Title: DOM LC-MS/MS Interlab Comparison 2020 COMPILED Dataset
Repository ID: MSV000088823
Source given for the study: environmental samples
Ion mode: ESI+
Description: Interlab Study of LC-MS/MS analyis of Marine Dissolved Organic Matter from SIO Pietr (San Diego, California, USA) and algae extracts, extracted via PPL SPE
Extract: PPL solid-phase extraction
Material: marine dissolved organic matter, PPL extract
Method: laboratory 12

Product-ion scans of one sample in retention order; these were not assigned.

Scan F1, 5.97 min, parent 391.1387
95.050 / 50, 107.086 / 47, 109.065 / 50, 113.060 / 50, 119.086 / 42, 120.081 / 48, 133.101 / 44, 135.081 / 41, 147.081 / 41, 149.023 / 41, 157.101 / 40, 171.116 / 51, 211.112 / 48, 225.091 / 42, 225.127 / 46, 239.107 / 40, 253.123 / 49, 257.118 / 46, 269.118 / 42, 271.097 / 42, 271.130 / 50, 285.114 / 41, 285.149 / 56, 299.129 / 45, 313.144 / 50, 327.124 / 40, 327.160 / 44, 331.119 / 50, 345.135 / 54, 345.171 / 40, 355.153 / 40, 359.159 / 53, 373.127 / 44, 373.168 / 88, 374.161 / 47, 391.143 / 100

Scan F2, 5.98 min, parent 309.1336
59.050 / 100, 105.070 / 44, 107.086 / 47, 109.065 / 48, 119.086 / 47, 123.081 / 43, 133.101 / 43, 143.086 / 38, 145.101 / 41, 147.081 / 47, 157.101 / 43, 159.081 / 36, 159.116 / 40, 161.096 / 62, 173.096 / 43, 175.076 / 54, 175.112 / 39, 177.091 / 36, 185.095 / 35, 187.112 / 39, 189.091 / 76, 203.069 / 34, 203.107 / 71, 217.085 / 44, 217.122 / 49, 221.115 / 40, 231.100 / 76, 245.117 / 69, 246.113 / 51, 249.110 / 54, 263.127 / 67, 278.103 / 38, 278.139 / 46, 291.123 / 71, 292.120 / 37, 292.156 / 39

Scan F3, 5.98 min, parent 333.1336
95.086 / 25, 107.086 / 26, 109.065 / 24, 119.086 / 33, 143.086 / 24, 145.101 / 27, 157.101 / 38, 159.081 / 28, 171.117 / 31, 185.096 / 32, 185.132 / 28, 187.112 / 27, 199.112 / 49, 213.091 / 31, 213.127 / 31, 227.106 / 40, 227.142 / 24, 229.122 / 23, 241.083 / 23, 241.123 / 33, 245.116 / 25, 255.100 / 30, 255.139 / 24, 259.095 / 24, 259.134 / 30, 269.118 / 29, 269.153 / 26, 273.114 / 42, 273.144 / 31, 287.129 / 48, 287.165 / 38, 301.116 / 42, 315.124 / 36, 315.160 / 56, 316.119 / 25, 333.137 / 100

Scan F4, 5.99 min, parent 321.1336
93.071 / 39, 107.086 / 45, 119.086 / 52, 131.086 / 47, 145.101 / 59, 147.081 / 44, 157.101 / 57, 159.081 / 66, 159.117 / 51, 161.096 / 55, 164.070 / 53, 171.116 / 50, 173.096 / 70, 177.090 / 40, 187.075 / 66, 187.112 / 78, 189.091 / 45, 197.096 / 40, 199.112 / 48, 201.091 / 80, 201.127 / 41, 203.107 / 39, 215.107 / 100, 229.121 / 60, 233.117 / 59, 243.100 / 81, 243.139 / 39, 247.130 / 41, 257.116 / 54, 261.110 / 69, 262.109 / 39, 275.129 / 85, 289.115 / 66, 303.125 / 78, 303.160 / 63, 304.120 / 40

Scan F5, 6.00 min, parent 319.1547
107.086 / 43, 119.086 / 41, 133.101 / 41, 136.076 / 58, 143.086 / 46, 145.101 / 41, 157.101 / 53, 159.080 / 41, 159.117 / 42, 164.071 / 67, 171.081 / 42, 171.117 / 58, 173.096 / 49, 185.096 / 64, 185.133 / 40, 187.112 / 48, 189.091 / 41, 199.112 / 63, 203.106 / 50, 213.091 / 78, 213.127 / 69, 215.106 / 48, 227.107 / 52, 227.143 / 44, 231.100 / 48, 231.138 / 45, 241.124 / 54, 245.155 / 41, 255.138 / 52, 259.098 / 71, 259.134 / 77, 273.114 / 48, 273.149 / 100, 287.137 / 59, 301.144 / 93, 302.140 / 41

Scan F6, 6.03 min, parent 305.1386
93.071 / 40, 105.070 / 39, 107.086 / 45, 119.086 / 54, 131.085 / 41, 143.086 / 50, 145.101 / 62, 157.101 / 82, 159.117 / 51, 171.117 / 71, 173.096 / 50, 175.112 / 47, 182.118 / 61, 185.096 / 75, 187.112 / 42, 189.091 / 54, 199.112 / 91, 201.128 / 40, 203.106 / 43, 213.092 / 47, 213.127 / 58, 217.085 / 49, 217.121 / 71, 227.107 / 65, 231.100 / 55, 231.137 / 62, 241.122 / 62, 245.081 / 40, 245.114 / 94, 259.094 / 42, 259.133 / 100, 273.121 / 84, 286.274 / 44, 287.129 / 83, 287.165 / 54, 288.124 / 43

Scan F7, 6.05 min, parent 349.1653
93.071 / 45, 109.065 / 44, 143.086 / 40, 145.101 / 45, 147.081 / 44, 157.101 / 54, 161.097 / 39, 171.117 / 54, 173.096 / 49, 187.112 / 55, 197.096 / 42, 199.113 / 39, 201.091 / 54, 201.127 / 45, 211.112 / 51, 215.106 / 66, 225.127 / 55, 229.086 / 58, 229.122 / 65, 243.100 / 63, 243.137 / 74, 257.117 / 48, 257.154 / 49, 271.096 / 52, 271.134 / 50, 275.127 / 43, 285.150 / 73, 289.109 / 100, 289.149 / 43, 303.125 / 67, 303.161 / 55, 317.106 / 43, 318.100 / 38, 331.118 / 45, 331.155 / 90, 332.152 / 48

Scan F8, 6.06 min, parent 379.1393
133.101 / 41, 135.081 / 41, 157.101 / 41, 158.060 / 100, 171.117 / 47, 173.096 / 54, 183.117 / 40, 187.112 / 40, 189.091 / 49, 203.107 / 47, 211.112 / 41, 213.092 / 50, 213.126 / 54, 215.107 / 50, 227.107 / 65, 241.086 / 40, 241.121 / 57, 255.103 / 51, 255.138 / 60, 259.097 / 46, 269.117 / 40, 273.113 / 49, 283.133 / 44, 287.129 / 40, 301.108 / 48, 301.141 / 53, 315.123 / 42, 315.159 / 66, 319.121 / 40, 333.133 / 50, 333.172 / 48, 343.154 / 58, 347.117 / 43, 361.122 / 61, 361.171 / 64, 362.161 / 41

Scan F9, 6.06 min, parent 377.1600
93.071 / 22, 107.086 / 23, 109.066 / 18, 119.086 / 22, 125.060 / 18, 145.102 / 22, 157.102 / 22, 158.060 / 65, 159.118 / 20, 161.096 / 26, 173.097 / 24, 183.118 / 18, 185.097 / 19, 187.113 / 24, 197.097 / 19, 199.112 / 19, 203.107 / 18, 211.112 / 26, 213.129 / 19, 225.129 / 20, 229.122 / 26, 253.122 / 33, 257.119 / 20, 271.098 / 19, 271.130 / 28, 285.114 / 22, 285.149 / 24, 299.130 / 32, 313.144 / 28, 317.104 / 23, 317.139 / 26, 331.155 / 32, 341.139 / 19, 345.140 / 20, 359.152 / 41, 377.164 / 100

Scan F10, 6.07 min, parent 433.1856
81.071 / 58, 83.050 / 53, 93.071 / 53, 95.050 / 56, 95.086 / 36, 99.045 / 37, 107.086 / 41, 109.065 / 63, 111.045 / 37, 119.086 / 49, 121.065 / 37, 123.081 / 37, 125.060 / 37, 135.081 / 45, 137.060 / 35, 145.101 / 43, 157.102 / 38, 159.081 / 41, 163.075 / 37, 173.096 / 39, 175.075 / 41, 189.091 / 41, 199.112 / 38, 209.133 / 38, 217.086 / 41, 227.107 / 41, 253.123 / 37, 267.138 / 39, 295.133 / 39, 327.123 / 42, 355.156 / 37, 369.173 / 47, 373.166 / 37, 387.182 / 36, 415.182 / 47, 433.190 / 100

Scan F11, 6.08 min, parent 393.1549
83.050 / 28, 93.070 / 28, 95.086 / 27, 105.070 / 33, 107.086 / 33, 109.065 / 39, 119.086 / 29, 121.065 / 27, 133.101 / 31, 135.081 / 32, 145.101 / 28, 149.096 / 27, 159.081 / 30, 161.096 / 33, 175.076 / 30, 199.112 / 32, 213.092 / 42, 227.107 / 36, 241.122 / 34, 243.137 / 32, 245.117 / 33, 255.100 / 37, 255.138 / 29, 269.118 / 47, 273.111 / 36, 287.129 / 35, 297.149 / 29, 301.144 / 43, 315.123 / 56, 329.139 / 53, 333.134 / 38, 347.150 / 42, 361.134 / 37, 375.141 / 63, 375.181 / 33, 393.152 / 100

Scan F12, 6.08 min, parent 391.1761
81.071 / 48, 83.050 / 54, 95.086 / 47, 105.070 / 49, 109.065 / 62, 113.060 / 50, 149.024 / 68, 157.101 / 51, 173.096 / 45, 191.106 / 44, 197.097 / 50, 201.091 / 47, 225.128 / 50, 227.107 / 55, 229.123 / 52, 253.086 / 46, 253.122 / 45, 257.122 / 48, 267.102 / 48, 271.133 / 45, 285.113 / 66, 285.149 / 61, 299.128 / 64, 313.109 / 51, 313.144 / 78, 317.141 / 47, 327.160 / 71, 331.119 / 55, 331.156 / 52, 345.133 / 49, 345.170 / 69, 359.157 / 52, 360.146 / 51, 373.128 / 46, 373.167 / 100, 374.162 / 49

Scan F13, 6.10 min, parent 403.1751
81.071 / 92, 83.050 / 85, 91.055 / 72, 93.070 / 89, 95.050 / 78, 95.086 / 81, 99.045 / 83, 105.070 / 83, 107.086 / 100, 109.065 / 100, 119.086 / 86, 123.081 / 87, 125.060 / 73, 131.086 / 90, 133.101 / 76, 135.081 / 92, 149.096 / 75, 152.071 / 85, 157.102 / 80, 161.096 / 83, 175.075 / 75, 199.112 / 72, 201.092 / 86, 211.112 / 79, 237.128 / 79, 283.098 / 76, 283.134 / 73, 297.149 / 77, 311.129 / 99, 325.143 / 81, 339.159 / 94, 343.124 / 94, 357.171 / 77, 385.130 / 78, 385.169 / 73, 386.160 / 81

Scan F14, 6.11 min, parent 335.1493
81.071 / 25, 83.050 / 25, 93.070 / 26, 95.086 / 22, 109.065 / 28, 119.086 / 31, 133.101 / 27, 143.086 / 22, 145.101 / 27, 157.101 / 39, 159.081 / 31, 159.117 / 31, 173.096 / 42, 183.116 / 23, 185.096 / 24, 185.133 / 23, 187.076 / 22, 187.112 / 35, 199.112 / 24, 201.090 / 32, 201.127 / 29, 215.106 / 53, 229.085 / 25, 229.122 / 56, 243.100 / 24, 243.138 / 32, 247.132 / 27, 257.116 / 38, 261.110 / 24, 271.133 / 46, 275.130 / 38, 289.144 / 52, 303.130 / 29, 317.140 / 52, 318.135 / 26, 335.153 / 100

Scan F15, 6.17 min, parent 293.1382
70.066 / 36, 91.055 / 34, 105.070 / 29, 107.086 / 28, 119.086 / 52, 123.081 / 25, 133.101 / 25, 145.101 / 39, 147.081 / 26, 159.080 / 51, 159.117 / 40, 161.096 / 25, 163.075 / 34, 173.096 / 52, 177.091 / 30, 187.076 / 30, 187.112 / 54, 189.091 / 26, 191.107 / 29, 201.091 / 39, 201.127 / 31, 205.085 / 29, 205.122 / 38, 215.107 / 48, 219.100 / 31, 219.137 / 46, 229.122 / 39, 233.078 / 33, 233.116 / 59, 234.112 / 28, 247.132 / 52, 248.128 / 31, 262.108 / 31, 275.129 / 51, 276.124 / 53, 293.141 / 100

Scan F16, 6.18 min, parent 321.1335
83.050 / 41, 107.086 / 42, 109.065 / 51, 119.086 / 55, 131.086 / 50, 133.101 / 44, 145.101 / 62, 157.101 / 55, 159.080 / 51, 159.117 / 50, 161.096 / 48, 171.117 / 55, 173.096 / 76, 173.133 / 40, 175.112 / 44, 187.112 / 65, 189.091 / 40, 199.112 / 47, 201.091 / 70, 201.127 / 52, 203.106 / 42, 215.107 / 100, 219.102 / 46, 229.121 / 80, 233.116 / 46, 243.100 / 67, 243.138 / 53, 247.131 / 42, 257.117 / 57, 257.155 / 41, 261.115 / 72, 275.129 / 78, 289.114 / 46, 303.124 / 75, 303.160 / 76, 304.156 / 40

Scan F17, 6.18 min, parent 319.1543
107.086 / 21, 119.086 / 22, 143.086 / 24, 145.101 / 22, 157.101 / 32, 159.080 / 21, 159.117 / 24, 161.096 / 19, 171.080 / 21, 171.117 / 35, 173.096 / 23, 185.096 / 28, 185.132 / 26, 187.111 / 24, 189.090 / 21, 199.075 / 19, 199.112 / 32, 213.091 / 31, 213.127 / 26, 215.106 / 21, 217.086 / 21, 217.121 / 20, 227.107 / 24, 227.143 / 21, 231.101 / 26, 231.138 / 24, 241.123 / 19, 245.118 / 25, 255.140 / 28, 259.098 / 26, 259.134 / 35, 273.112 / 27, 273.149 / 42, 287.100 / 24, 301.144 / 46, 319.157 / 100

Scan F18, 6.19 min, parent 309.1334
59.050 / 42, 93.071 / 43, 105.070 / 46, 107.086 / 40, 109.065 / 38, 119.086 / 51, 123.081 / 41, 133.101 / 61, 135.081 / 40, 143.086 / 43, 145.101 / 47, 147.081 / 43, 149.096 / 45, 150.091 / 67, 157.101 / 40, 159.117 / 50, 161.096 / 60, 175.075 / 44, 175.112 / 48, 185.096 / 49, 189.091 / 79, 203.107 / 94, 217.086 / 56, 217.122 / 51, 221.116 / 38, 231.100 / 78, 245.117 / 67, 246.113 / 51, 249.109 / 44, 258.112 / 100, 263.126 / 82, 276.123 / 62, 278.103 / 42, 278.138 / 67, 291.123 / 71, 309.137 / 99

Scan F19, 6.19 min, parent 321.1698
83.050 / 38, 107.086 / 31, 119.086 / 38, 143.085 / 33, 145.101 / 32, 157.101 / 36, 159.080 / 41, 159.117 / 40, 161.096 / 35, 171.117 / 42, 173.096 / 69, 173.133 / 34, 175.112 / 36, 177.091 / 34, 187.075 / 32, 187.112 / 54, 201.091 / 56, 203.107 / 34, 215.106 / 78, 219.101 / 35, 229.121 / 59, 243.100 / 52, 243.138 / 36, 257.117 / 46, 257.154 / 45, 261.114 / 48, 262.107 / 31, 275.129 / 70, 275.163 / 41, 289.114 / 34, 290.103 / 36, 303.123 / 54, 303.156 / 61, 304.119 / 43, 304.156 / 33, 321.173 / 100

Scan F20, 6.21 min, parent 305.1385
81.071 / 21, 105.070 / 21, 107.086 / 21, 133.102 / 20, 143.086 / 28, 145.101 / 31, 157.101 / 46, 159.080 / 23, 159.117 / 28, 161.096 / 25, 171.080 / 21, 171.116 / 38, 173.096 / 23, 182.118 / 26, 185.096 / 36, 185.133 / 24, 187.112 / 25, 189.092 / 25, 199.112 / 45, 203.106 / 33, 213.092 / 24, 213.127 / 27, 217.086 / 23, 217.122 / 39, 227.106 / 35, 231.099 / 25, 231.135 / 23, 241.123 / 26, 245.078 / 25, 245.114 / 42, 259.133 / 50, 259.168 / 23, 273.120 / 28, 287.129 / 37, 288.124 / 21, 305.143 / 100

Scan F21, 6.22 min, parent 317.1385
69.071 / 23, 81.071 / 22, 83.050 / 22, 93.070 / 22, 105.070 / 21, 107.086 / 24, 109.065 / 22, 119.086 / 28, 133.101 / 21, 143.086 / 24, 157.101 / 25, 159.080 / 23, 169.101 / 21, 171.117 / 32, 183.116 / 35, 185.095 / 20, 185.132 / 21, 187.111 / 21, 197.097 / 27, 197.132 / 26, 201.091 / 25, 211.112 / 31, 215.106 / 35, 225.092 / 21, 225.127 / 27, 229.121 / 41, 239.108 / 24, 243.137 / 28, 257.120 / 45, 257.150 / 27, 271.133 / 54, 271.169 / 31, 285.118 / 22, 299.129 / 33, 299.164 / 33, 317.142 / 100

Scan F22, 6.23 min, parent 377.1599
83.050 / 26, 93.070 / 23, 95.086 / 23, 105.070 / 25, 107.086 / 27, 109.065 / 26, 119.086 / 27, 157.101 / 24, 158.060 / 40, 159.081 / 25, 171.117 / 24, 173.096 / 31, 183.118 / 26, 201.091 / 23, 211.112 / 25, 215.107 / 27, 225.091 / 26, 225.128 / 26, 229.122 / 31, 239.107 / 26, 243.102 / 26, 243.138 / 29, 253.124 / 34, 257.116 / 28, 271.134 / 48, 285.114 / 31, 285.149 / 27, 299.128 / 53, 313.144 / 42, 317.104 / 23, 317.141 / 30, 331.155 / 57, 341.138 / 33, 359.150 / 58, 359.232 / 53, 377.164 / 100

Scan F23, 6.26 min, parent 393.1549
81.071 / 32, 95.050 / 29, 107.086 / 27, 119.086 / 31, 123.081 / 26, 147.081 / 26, 157.101 / 29, 159.081 / 30, 169.101 / 30, 171.117 / 28, 175.076 / 26, 185.096 / 31, 201.091 / 26, 211.112 / 31, 213.091 / 30, 213.128 / 31, 215.107 / 34, 225.128 / 33, 227.106 / 36, 241.122 / 38, 245.118 / 26, 255.102 / 34, 255.139 / 29, 269.117 / 35, 273.113 / 40, 287.128 / 43, 315.124 / 49, 329.140 / 36, 333.135 / 39, 347.152 / 36, 357.170 / 30, 361.133 / 28, 375.141 / 65, 375.188 / 35, 376.177 / 30, 393.153 / 100

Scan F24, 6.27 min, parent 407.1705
83.050 / 46, 86.097 / 66, 91.055 / 40, 93.071 / 54, 95.050 / 58, 105.070 / 51, 107.086 / 45, 109.065 / 49, 119.086 / 49, 120.081 / 47, 131.086 / 44, 133.101 / 40, 143.086 / 43, 145.101 / 50, 147.081 / 42, 163.076 / 43, 185.096 / 40, 199.112 / 40, 211.112 / 47, 213.092 / 41, 215.108 / 42, 227.107 / 45, 231.102 / 47, 241.122 / 60, 255.102 / 47, 255.137 / 46, 269.118 / 63, 283.133 / 63, 301.144 / 46, 329.138 / 79, 343.154 / 45, 347.151 / 45, 361.166 / 60, 371.147 / 42, 389.158 / 59, 407.174 / 100

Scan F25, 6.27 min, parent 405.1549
86.097 / 50, 93.070 / 34, 95.050 / 36, 95.086 / 34, 105.070 / 46, 107.086 / 48, 109.065 / 28, 119.086 / 38, 123.081 / 31, 133.101 / 28, 135.081 / 39, 139.075 / 30, 157.101 / 39, 173.096 / 34, 185.096 / 27, 209.134 / 29, 215.107 / 33, 225.091 / 29, 253.122 / 35, 267.103 / 34, 267.138 / 32, 271.133 / 32, 281.117 / 38, 281.154 / 29, 285.114 / 31, 285.149 / 39, 299.128 / 48, 313.144 / 34, 327.159 / 39, 341.139 / 35, 345.134 / 43, 359.149 / 36, 373.133 / 28, 387.146 / 43, 387.183 / 42, 405.152 / 100

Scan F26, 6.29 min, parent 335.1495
69.071 / 40, 105.070 / 22, 109.065 / 22, 114.092 / 67, 119.086 / 27, 131.118 / 75, 145.101 / 31, 157.101 / 34, 159.117 / 26, 171.116 / 26, 173.097 / 37, 185.096 / 23, 187.075 / 23, 187.112 / 38, 189.091 / 24, 197.165 / 23, 199.180 / 26, 201.091 / 34, 201.127 / 24, 211.112 / 26, 215.107 / 42, 229.122 / 56, 243.102 / 24, 243.138 / 28, 247.132 / 23, 257.116 / 33, 267.243 / 46, 271.133 / 40, 275.092 / 22, 275.129 / 36, 289.144 / 49, 299.128 / 22, 303.129 / 27, 317.141 / 46, 317.175 / 23, 335.152 / 100

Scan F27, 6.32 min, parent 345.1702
79.055 / 19, 83.050 / 17, 93.071 / 19, 107.086 / 18, 109.066 / 18, 119.086 / 19, 121.065 / 19, 133.101 / 18, 135.081 / 18, 143.086 / 16, 157.101 / 19, 169.102 / 19, 171.117 / 19, 173.097 / 19, 183.117 / 20, 185.096 / 16, 197.096 / 19, 211.113 / 21, 211.148 / 17, 225.092 / 17, 225.127 / 21, 229.123 / 17, 229.159 / 17, 239.108 / 25, 239.144 / 19, 253.123 / 22, 257.117 / 21, 271.135 / 22, 281.154 / 33, 285.115 / 28, 285.148 / 29, 299.129 / 26, 299.165 / 39, 327.124 / 18, 327.160 / 54, 345.174 / 100

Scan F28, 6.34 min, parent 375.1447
81.071 / 42, 83.050 / 39, 93.070 / 40, 95.086 / 32, 99.045 / 33, 107.086 / 32, 109.065 / 36, 119.086 / 38, 121.065 / 39, 145.101 / 37, 159.081 / 37, 171.117 / 33, 173.097 / 34, 185.096 / 37, 199.112 / 34, 211.112 / 43, 213.091 / 35, 223.113 / 37, 225.129 / 37, 227.108 / 48, 229.122 / 40, 241.123 / 52, 255.139 / 41, 269.118 / 45, 283.133 / 34, 297.112 / 33, 297.148 / 37, 301.145 / 41, 315.124 / 47, 315.160 / 37, 329.139 / 49, 329.176 / 39, 357.134 / 34, 357.174 / 42, 358.130 / 33, 375.143 / 100

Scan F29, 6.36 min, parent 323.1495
83.050 / 40, 93.070 / 41, 105.070 / 37, 107.086 / 39, 109.065 / 41, 119.086 / 50, 123.081 / 41, 131.086 / 40, 133.101 / 44, 135.081 / 37, 145.101 / 38, 157.102 / 48, 159.080 / 42, 159.117 / 54, 161.096 / 39, 171.117 / 38, 173.096 / 43, 175.075 / 56, 175.112 / 49, 177.091 / 41, 187.112 / 39, 189.091 / 51, 199.112 / 50, 203.070 / 38, 203.107 / 65, 217.086 / 56, 217.123 / 75, 231.101 / 55, 231.137 / 46, 245.117 / 69, 259.134 / 61, 263.126 / 55, 277.145 / 61, 292.119 / 40, 305.140 / 78, 323.153 / 100

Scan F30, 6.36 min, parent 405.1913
86.097 / 34, 93.071 / 33, 95.086 / 23, 97.065 / 23, 105.071 / 22, 107.086 / 33, 109.065 / 27, 120.081 / 33, 133.101 / 23, 135.081 / 27, 159.080 / 23, 175.076 / 25, 211.113 / 25, 225.128 / 23, 234.149 / 26, 239.107 / 23, 243.138 / 23, 253.122 / 39, 267.138 / 26, 271.134 / 31, 281.117 / 27, 285.113 / 24, 285.148 / 22, 299.128 / 30, 313.143 / 30, 327.123 / 28, 341.138 / 22, 341.175 / 26, 345.134 / 34, 359.149 / 27, 359.186 / 22, 373.134 / 26, 387.145 / 27, 387.183 / 24, 388.176 / 24, 405.197 / 100

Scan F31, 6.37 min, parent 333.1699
81.071 / 31, 83.050 / 33, 105.070 / 31, 109.065 / 52, 119.086 / 35, 123.081 / 31, 143.086 / 34, 145.102 / 44, 157.101 / 49, 159.080 / 31, 171.117 / 39, 173.096 / 40, 183.117 / 36, 185.096 / 46, 185.133 / 31, 187.112 / 36, 199.112 / 53, 213.091 / 47, 213.128 / 42, 227.107 / 67, 227.143 / 37, 241.122 / 53, 245.117 / 36, 255.102 / 42, 259.132 / 38, 269.116 / 35, 269.155 / 39, 273.114 / 50, 273.147 / 45, 287.128 / 61, 287.165 / 52, 301.113 / 35, 301.900 / 72, 315.123 / 44, 315.159 / 67, 333.173 / 100

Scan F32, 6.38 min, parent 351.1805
93.070 / 42, 105.070 / 42, 107.086 / 43, 109.065 / 49, 145.101 / 50, 147.081 / 41, 157.101 / 50, 161.096 / 44, 173.096 / 57, 175.075 / 40, 175.112 / 42, 185.096 / 50, 187.112 / 40, 189.092 / 51, 199.113 / 43, 203.106 / 57, 213.090 / 58, 217.085 / 50, 217.122 / 50, 227.107 / 65, 231.101 / 70, 231.138 / 45, 241.122 / 40, 245.117 / 76, 259.094 / 41, 273.113 / 100, 279.946 / 66, 287.128 / 44, 287.164 / 42, 291.124 / 51, 305.139 / 80, 315.122 / 44, 318.135 / 51, 319.116 / 52, 333.133 / 76, 333.171 / 55

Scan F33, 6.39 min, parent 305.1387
81.071 / 22, 107.086 / 23, 109.065 / 29, 119.086 / 26, 135.081 / 21, 143.086 / 24, 145.101 / 30, 147.080 / 22, 157.101 / 44, 159.080 / 25, 159.117 / 24, 171.081 / 22, 171.117 / 38, 173.096 / 35, 175.112 / 24, 182.118 / 29, 185.096 / 34, 185.132 / 21, 189.091 / 23, 199.112 / 47, 203.106 / 31, 213.091 / 22, 213.127 / 27, 217.084 / 22, 217.122 / 45, 227.107 / 30, 231.100 / 29, 231.137 / 29, 241.122 / 26, 243.138 / 26, 245.115 / 46, 259.132 / 52, 259.168 / 22, 287.129 / 34, 287.164 / 33, 305.141 / 100

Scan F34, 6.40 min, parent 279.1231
59.050 / 31, 73.066 / 32, 105.070 / 31, 107.086 / 33, 119.086 / 38, 131.086 / 38, 133.101 / 31, 145.101 / 45, 147.117 / 29, 149.023 / 45, 149.096 / 31, 159.081 / 62, 159.117 / 37, 163.075 / 37, 173.096 / 77, 175.112 / 34, 176.107 / 51, 177.091 / 41, 187.076 / 29, 187.112 / 40, 191.106 / 48, 201.091 / 52, 205.085 / 36, 205.122 / 40, 215.107 / 42, 219.101 / 79, 219.137 / 39, 220.097 / 27, 233.116 / 71, 233.152 / 28, 234.112 / 32, 247.094 / 28, 248.092 / 32, 261.113 / 49, 261.149 / 38, 279.125 / 100

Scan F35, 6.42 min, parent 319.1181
107.086 / 43, 109.065 / 43, 119.086 / 52, 133.102 / 41, 143.086 / 49, 145.101 / 45, 157.101 / 80, 159.117 / 43, 171.080 / 41, 171.117 / 72, 173.096 / 50, 185.096 / 53, 185.133 / 45, 187.112 / 42, 189.091 / 47, 199.075 / 49, 199.112 / 66, 203.107 / 48, 213.091 / 58, 213.127 / 76, 215.107 / 48, 217.122 / 45, 227.107 / 55, 227.143 / 48, 231.101 / 43, 231.137 / 56, 241.123 / 56, 245.116 / 59, 255.138 / 58, 259.099 / 53, 259.134 / 78, 273.113 / 59, 273.149 / 98, 287.099 / 43, 301.144 / 100, 319.121 / 91

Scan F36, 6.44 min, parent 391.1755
69.034 / 34, 81.071 / 33, 83.050 / 40, 93.071 / 36, 95.050 / 32, 109.065 / 32, 119.086 / 44, 131.086 / 32, 135.081 / 33, 149.023 / 51, 157.101 / 36, 177.091 / 31, 189.091 / 39, 197.097 / 33, 201.091 / 33, 215.106 / 30, 225.091 / 32, 225.128 / 37, 229.123 / 31, 239.108 / 41, 239.143 / 30, 243.101 / 43, 253.122 / 33, 267.139 / 32, 271.133 / 55, 285.112 / 37, 295.132 / 33, 299.129 / 46, 299.165 / 39, 313.144 / 47, 327.160 / 36, 331.119 / 31, 331.156 / 37, 345.171 / 42, 373.167 / 72, 391.180 / 100

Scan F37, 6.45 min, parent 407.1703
69.034 / 41, 83.050 / 46, 86.097 / 66, 93.070 / 50, 95.050 / 40, 107.086 / 54, 109.065 / 49, 119.086 / 60, 120.081 / 53, 123.081 / 49, 133.101 / 49, 135.080 / 65, 145.101 / 46, 157.101 / 48, 161.096 / 42, 171.117 / 42, 173.096 / 41, 201.091 / 48, 213.126 / 49, 227.107 / 58, 241.123 / 53, 255.137 / 45, 269.117 / 61, 273.112 / 45, 283.133 / 78, 287.129 / 44, 301.143 / 62, 329.139 / 74, 343.155 / 68, 347.150 / 51, 361.164 / 42, 371.149 / 41, 375.149 / 47, 389.155 / 65, 389.278 / 73, 407.170 / 100

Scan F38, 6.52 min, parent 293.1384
91.055 / 29, 105.070 / 33, 109.065 / 24, 119.086 / 41, 123.081 / 25, 131.086 / 30, 133.101 / 28, 145.101 / 33, 147.081 / 24, 159.081 / 37, 159.117 / 42, 161.096 / 29, 163.075 / 27, 173.096 / 55, 175.112 / 22, 177.091 / 24, 187.075 / 33, 187.112 / 59, 191.107 / 25, 201.091 / 35, 201.127 / 32, 205.086 / 30, 205.122 / 34, 215.107 / 54, 219.100 / 26, 219.138 / 29, 229.121 / 41, 233.079 / 27, 233.115 / 54, 234.112 / 23, 247.133 / 60, 257.127 / 43, 262.108 / 28, 275.129 / 54, 276.125 / 27, 293.141 / 100

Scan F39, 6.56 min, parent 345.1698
69.071 / 20, 81.071 / 25, 83.050 / 23, 95.086 / 25, 105.071 / 24, 109.066 / 19, 119.086 / 23, 121.065 / 19, 123.081 / 20, 133.102 / 18, 135.081 / 19, 140.107 / 19, 145.102 / 25, 157.101 / 22, 158.117 / 49, 159.080 / 18, 169.100 / 20, 171.116 / 19, 173.096 / 18, 176.128 / 35, 185.096 / 19, 197.097 / 18, 211.113 / 22, 225.093 / 22, 225.127 / 28, 229.121 / 20, 239.107 / 23, 243.138 / 21, 253.124 / 19, 285.114 / 31, 285.145 / 28, 299.129 / 27, 299.165 / 44, 327.160 / 42, 328.250 / 22, 345.173 / 100

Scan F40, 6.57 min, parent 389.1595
69.034 / 34, 81.071 / 44, 83.050 / 33, 93.071 / 48, 95.050 / 38, 95.086 / 31, 105.070 / 32, 107.086 / 40, 109.065 / 56, 111.044 / 30, 119.086 / 43, 121.065 / 33, 123.081 / 31, 135.080 / 43, 157.101 / 35, 173.096 / 42, 175.076 / 32, 195.117 / 31, 199.112 / 45, 211.112 / 35, 227.107 / 38, 237.127 / 32, 241.122 / 50, 255.102 / 32, 265.122 / 31, 269.120 / 40, 269.152 / 39, 283.133 / 56, 297.149 / 49, 301.144 / 36, 311.127 / 45, 329.140 / 54, 343.155 / 43, 371.147 / 43, 371.186 / 30, 389.163 / 100
